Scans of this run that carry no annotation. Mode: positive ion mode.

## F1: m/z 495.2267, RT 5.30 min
81.0700 17
83.0494 24
95.0856 25
105.0698 20
107.0855 19
109.0649 24
109.1012 16
119.0856 27
121.1012 26
123.0804 21
131.0853 19
135.0805 25
145.1016 22
151.0756 19
153.0549 18
157.1015 20
159.0808 20
163.0749 17
167.0707 18
175.0753 17
177.0912 18
187.1117 22
191.1061 18
193.0858 16
195.1170 18
199.1115 18
227.1060 16
245.1177 18
265.1220 26
307.1332 20
311.1670 21
353.1377 17
357.1711 17
385.1639 21
463.1921 21
495.2212 100

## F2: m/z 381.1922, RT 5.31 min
107.0857 9
109.0647 8
119.0856 9
133.1013 8
157.1008 9
159.1167 8
171.1165 8
173.0965 8
173.1326 10
183.1163 7
187.1113 10
197.1327 10
201.0907 9
201.1273 11
205.0862 7
211.1123 8
215.1069 11
225.1275 9
229.1221 12
243.1015 8
243.1380 14
253.1228 7
257.1534 12
261.1488 9
271.1341 14
285.1495 12
289.1451 9
303.1606 14
321.1377 7
321.1720 7
331.1558 14
346.1711 7
349.1665 11
363.1825 10
364.1833 7
381.1871 100

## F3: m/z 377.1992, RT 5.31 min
119.0856 36
157.1010 51
171.1167 41
183.1166 47
185.1324 37
187.1113 32
197.1320 36
211.1118 39
211.1481 35
213.1275 34
215.1067 36
225.1285 33
229.1224 39
239.1427 44
243.1023 35
243.1381 45
253.1584 38
257.1173 50
257.1539 44
271.1329 37
271.1689 53
281.1532 66
285.1123 41
285.1486 47
299.1280 39
299.1643 94
303.1587 34
313.1796 45
317.1378 50
317.1748 44
327.1593 51
331.1903 49
341.1750 38
345.1699 52
359.1853 93
377.1964 100

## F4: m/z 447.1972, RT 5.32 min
81.0700 36
95.0856 31
105.0699 29
107.0855 49
109.0648 31
119.0853 34
121.1011 35
123.0803 33
133.0648 100
133.1011 34
135.0806 38
145.1012 29
157.1011 40
159.1170 35
171.1165 29
173.0960 36
175.1119 35
183.1170 29
195.1172 34
203.1069 31
215.1067 32
221.1331 31
225.1281 30
263.1423 29
267.1382 34
281.1532 38
309.1483 53
309.1840 31
327.1595 40
337.1418 32
351.1954 34
369.1689 35
397.1625 31
411.1790 34
415.1733 66
429.1825 40

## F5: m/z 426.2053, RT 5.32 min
107.0856 30
157.1010 32
197.1326 30
211.1115 36
215.1072 34
225.1276 35
229.1223 53
239.1063 33
243.1382 42
253.1225 36
257.1170 48
257.1526 33
271.1330 66
275.1280 30
285.1484 40
289.1434 60
299.1279 66
303.1591 55
313.1434 57
313.1801 31
317.1384 69
317.1753 31
331.1537 100
331.1909 44
345.1325 39
349.1646 57
359.1484 77
359.1866 40
363.1800 62
373.1590 33
377.1552 98
377.2033 60
385.1617 47
391.1710 89
391.2131 38
409.1830 68

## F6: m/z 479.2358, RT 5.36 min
81.0699 55
95.0855 66
105.0699 76
107.0856 100
109.0649 78
109.1014 64
119.0857 76
133.1013 86
135.0804 70
137.0961 58
145.1015 65
147.0802 55
147.1167 71
151.0756 64
157.1014 61
159.1171 63
161.0960 70
163.0756 63
163.1120 56
165.0914 59
171.1170 72
173.0966 72
177.0914 56
179.1069 56
185.1321 55
201.0910 57
203.1065 75
227.1063 66
267.1378 65
281.1533 56
295.1336 62
295.1687 58
341.1746 58
355.1537 56
447.2016 58
461.2182 58

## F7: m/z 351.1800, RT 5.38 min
95.0855 55
107.0854 46
119.0856 43
133.1012 52
145.1011 46
159.1168 68
171.1166 77
173.0959 48
175.1116 41
185.1325 62
187.1115 45
189.0906 44
189.1271 45
199.1118 51
203.1067 51
205.1225 45
213.1274 79
217.1224 55
227.1429 59
231.1379 83
241.1223 45
245.1164 44
245.1532 80
255.1381 67
259.1326 90
273.1484 100
287.1641 56
291.1592 58
301.1436 82
305.1742 49
315.1584 45
315.1951 65
319.1542 76
333.1694 82
333.2061 45
351.1838 79

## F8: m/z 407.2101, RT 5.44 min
107.0855 32
109.0644 32
119.0855 35
121.1011 31
133.1013 28
147.0802 29
157.1011 38
159.0801 27
171.1166 40
173.0960 34
183.1160 30
185.1327 28
199.1125 28
209.1326 36
227.1073 34
227.1423 32
241.1232 43
251.1441 28
255.1379 45
269.1172 36
269.1526 57
273.1485 27
283.1697 32
287.1643 38
297.1485 51
301.1438 31
311.1645 34
315.1593 49
329.1747 62
333.1691 32
347.1860 42
357.1700 37
361.2007 28
375.1831 38
389.1975 39
407.2079 100

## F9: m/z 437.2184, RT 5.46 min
107.0855 59
109.0648 51
119.0857 70
121.1010 49
123.0803 46
133.1009 50
145.1007 57
149.0961 56
157.1012 56
159.0804 59
171.1171 52
173.0960 48
185.0961 51
187.1117 52
197.0965 47
197.1321 57
211.1119 45
213.1275 50
215.1067 59
225.1275 57
229.1226 49
239.1432 68
243.1381 46
253.1226 50
257.1166 57
267.1371 51
271.1327 49
281.1534 61
285.1485 51
299.1647 54
327.1589 64
341.1738 51
359.1855 55
405.1951 64
419.2040 55
437.2239 100

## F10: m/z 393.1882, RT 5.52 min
81.0701 19
95.0854 16
107.0854 20
119.0856 20
121.1011 18
133.1013 17
145.1009 16
157.1013 17
171.1169 18
185.1322 19
195.1170 20
199.1115 18
211.1127 17
213.1273 23
217.1223 20
227.1427 19
231.1374 17
241.1225 27
255.1383 35
259.1315 17
269.1536 27
273.1485 23
283.1327 29
287.1632 18
297.1483 24
297.1840 19
301.1435 23
301.1803 17
315.1588 27
315.1960 22
333.1699 30
343.1551 23
343.1857 19
361.1641 27
375.1772 17
393.1903 100

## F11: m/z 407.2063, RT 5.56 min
95.0855 53
107.0857 60
109.0645 55
109.1012 60
119.0858 60
121.1012 52
133.1013 57
145.1011 65
157.1011 64
159.0800 54
171.1164 59
173.0961 64
185.1326 58
195.1166 54
199.1121 64
209.1322 59
211.1118 59
217.1214 56
227.1431 60
241.1215 61
251.1432 53
255.1382 92
269.1535 93
283.1328 54
283.1682 68
287.1293 55
287.1640 57
297.1486 97
311.1644 55
315.1591 77
329.1746 100
333.1687 53
347.1867 68
357.1698 80
375.1808 77
389.1936 66

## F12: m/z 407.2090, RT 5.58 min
95.0855 24
105.0698 32
107.0854 25
119.0856 26
121.1010 26
135.0805 26
145.1011 22
157.1007 28
159.1169 22
161.0960 24
163.0753 22
171.1169 32
173.0957 27
185.1326 29
187.1112 28
199.1122 26
209.1333 26
213.1277 28
227.1061 23
227.1429 24
241.1230 25
245.1535 22
255.1374 34
269.1536 52
273.1482 23
283.1693 22
287.1639 34
297.1484 33
311.1640 37
315.1586 42
329.1743 46
347.1852 32
357.1704 30
375.1786 37
389.1909 31
407.2118 100

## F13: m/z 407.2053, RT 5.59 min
95.0855 56
107.0854 56
109.1013 54
119.0854 63
121.1014 59
123.0804 54
133.1012 58
145.1010 71
157.1014 52
159.0804 50
161.0955 59
171.1165 62
173.0962 63
183.1166 49
185.0959 48
185.1318 66
187.1113 59
209.1334 62
213.1273 56
227.1068 61
227.1420 60
237.1275 57
241.1229 60
255.1379 73
269.1537 81
273.1489 70
287.1640 58
297.1483 84
301.1432 59
301.1800 49
311.1636 70
315.1593 92
329.1745 100
347.1857 81
357.1674 59
375.1811 84

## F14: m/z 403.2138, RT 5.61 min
107.0856 14
119.0852 14
121.1010 13
133.1010 11
145.1010 12
157.1012 13
159.1171 10
171.1166 15
173.0960 12
175.1118 10
185.1323 10
187.1120 13
203.1062 11
209.1327 10
211.1482 12
223.1482 13
237.1281 14
251.1433 10
255.1384 10
265.1583 12
269.1532 12
283.1327 11
283.1693 17
297.1848 18
311.1636 17
325.1795 19
339.1949 10
343.1534 13
343.1903 19
353.1749 15
357.2066 14
367.1889 11
371.1461 10
371.1864 18
385.2004 20
403.2105 100

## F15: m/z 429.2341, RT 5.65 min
81.0699 17
95.0854 22
107.0853 31
109.0648 17
109.1011 20
111.0807 18
119.0853 28
121.1011 19
133.1012 22
135.0804 18
145.1012 28
147.1170 17
149.0961 16
157.1018 31
159.0801 15
159.1169 24
161.0962 22
171.1168 18
173.0961 25
173.1330 15
177.0911 16
183.1164 20
187.1114 15
195.1172 16
203.1065 16
213.1287 22
241.1217 18
337.1433 15
337.1790 16
351.1952 24
369.1691 17
391.1716 16
393.2044 16
397.2031 19
411.2158 30
429.2318 100

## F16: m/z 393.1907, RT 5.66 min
93.0699 18
105.0698 20
107.0854 18
119.0851 24
121.1010 24
135.0803 18
145.1011 28
157.1012 19
159.1167 23
171.1169 27
173.0964 20
187.1121 20
199.1115 23
203.1064 18
209.1324 18
213.1274 25
217.1227 19
227.1067 20
231.1379 18
241.1227 27
245.1541 19
255.1375 27
269.1535 18
273.1491 20
283.1330 28
283.1694 18
287.1646 19
297.1841 21
301.1434 30
315.1585 31
315.1954 26
333.1684 27
343.1905 26
361.1646 20
375.2197 25
393.1879 100

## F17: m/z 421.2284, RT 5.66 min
93.0700 46
95.0855 53
105.0699 37
107.0856 63
109.1013 44
119.0857 68
121.1012 50
123.0805 40
133.1010 48
145.1012 51
147.1166 40
149.0961 40
157.1013 37
159.1170 36
161.0960 46
165.0910 37
171.1171 56
173.0961 52
183.1165 37
189.0910 37
197.1323 41
199.1112 38
213.1273 39
227.1429 40
241.1222 52
255.1382 42
269.1537 45
283.1689 58
311.1640 46
329.1775 56
343.1901 53
371.1851 48
385.1626 53
385.2035 38
389.1986 61
421.2256 100

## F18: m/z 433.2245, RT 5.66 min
95.0857 15
105.0699 15
107.0855 19
109.0648 14
109.1010 16
119.0854 29
121.1010 18
123.0805 16
133.1009 21
145.1012 19
147.0807 14
149.0966 15
157.1008 22
171.1171 17
173.0960 17
175.0757 14
183.1167 15
185.1328 15
187.1119 17
197.1327 15
199.1116 16
209.1325 15
239.1427 14
281.1539 17
295.1690 21
309.1485 14
309.1852 17
337.1791 20
341.1747 14
355.1896 17
373.2009 19
383.1859 15
401.1956 32
415.2113 19
415.2514 15
433.2240 100

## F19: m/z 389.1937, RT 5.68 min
81.0700 8
95.0856 9
105.0696 10
109.1011 8
119.0855 12
121.1013 10
153.0907 9
157.1008 11
171.1166 11
183.1170 8
185.0960 8
185.1327 8
187.1116 10
191.1065 9
195.1169 8
209.1323 11
213.1272 8
223.1485 10
237.1272 9
251.1431 12
255.1377 10
269.1537 14
279.1378 10
283.1330 9
283.1692 13
297.1483 15
297.1841 8
311.1639 16
311.1998 10
315.1593 16
329.1741 17
343.1904 9
357.1685 19
371.1826 10
371.2249 15
389.1937 100

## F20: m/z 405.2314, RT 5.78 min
93.0701 36
95.0855 34
105.0699 39
107.0855 40
109.0649 39
109.1013 39
119.0853 56
121.1012 47
133.1013 44
147.1163 35
157.1015 51
159.1169 39
161.0965 36
171.1169 43
173.0964 36
175.1119 35
183.1169 42
197.1325 37
211.1115 42
211.1486 33
213.1275 38
225.1270 47
225.1639 38
285.1848 37
295.1690 48
309.1849 38
313.1425 35
313.1801 61
327.1954 54
345.2061 46
355.1895 55
369.1675 42
369.2069 36
373.2043 55
387.2173 42
405.2292 100

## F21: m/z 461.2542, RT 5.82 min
81.0700 54
93.0698 66
95.0855 100
105.0699 83
107.0856 77
109.0650 51
109.1015 87
111.0809 48
119.0857 73
121.1014 83
123.0806 74
133.1014 85
145.1013 63
147.1166 61
159.0804 55
159.1170 77
161.0960 68
173.1326 48
183.1168 57
185.0962 47
185.1331 51
187.1118 44
189.1274 54
199.1105 51
201.1274 59
209.1335 53
221.1342 45
227.1066 48
309.1473 49
323.2004 46
351.1962 48
355.1910 55
425.1915 50
429.1880 50
443.2393 47
444.2431 56

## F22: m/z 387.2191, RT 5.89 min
81.0700 9
95.0856 13
107.0855 13
119.0856 15
123.0801 10
133.0647 11
133.1012 14
145.1013 11
157.1013 13
171.1166 13
173.0955 9
183.1168 11
185.0954 10
185.1325 12
197.1331 10
209.1326 9
211.1124 9
211.1474 9
249.1652 9
253.1600 11
267.1748 11
277.1577 9
281.1531 9
295.1347 9
295.1706 16
309.1490 9
309.1844 19
313.1798 12
327.1580 13
327.1953 22
337.1784 20
341.2110 9
351.1935 10
355.1901 27
369.2056 16
387.2155 100

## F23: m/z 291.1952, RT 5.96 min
83.0855 12
85.1013 10
89.0598 43
93.0698 10
95.0855 18
99.0441 12
100.0756 12
105.0700 10
107.0855 11
109.0648 14
109.1012 10
119.0855 12
121.1014 17
133.1008 9
135.0801 21
137.0597 15
147.1167 14
149.0961 10
151.0755 12
151.0965 21
161.0958 17
171.1169 12
175.1117 73
179.0706 10
193.1223 16
195.1012 14
197.0804 15
205.1582 12
215.1430 30
217.1589 10
231.1739 18
233.1535 100
249.1857 16
259.1693 22
273.1850 24
291.1992 75

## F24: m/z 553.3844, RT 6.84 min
249.1849 4
313.1809 100
411.3354 4
440.9959 4
463.0434 3
553.3842 35

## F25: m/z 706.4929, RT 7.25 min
133.0355 3
233.1700 3
278.7294 3
327.0771 15
334.8839 3
383.1410 31
439.2039 59
453.2504 3
455.4691 3
495.1929 5
495.2655 100
551.3273 56
607.3917 53
663.4553 32

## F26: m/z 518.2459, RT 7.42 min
336.3253 8
368.3523 10
376.3186 100
390.3342 62

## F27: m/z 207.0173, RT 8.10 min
115.9641 100
116.9719 7
133.9746 39
156.9907 9
165.9911 7
184.0015 15
207.0180 2

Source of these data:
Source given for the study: environmental samples
Instrument: Q Exactive
Sample: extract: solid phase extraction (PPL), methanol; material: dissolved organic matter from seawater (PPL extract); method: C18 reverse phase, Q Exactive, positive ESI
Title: Lab ETNP 2017 and 2018
Tags: DOM, marine metabolomes
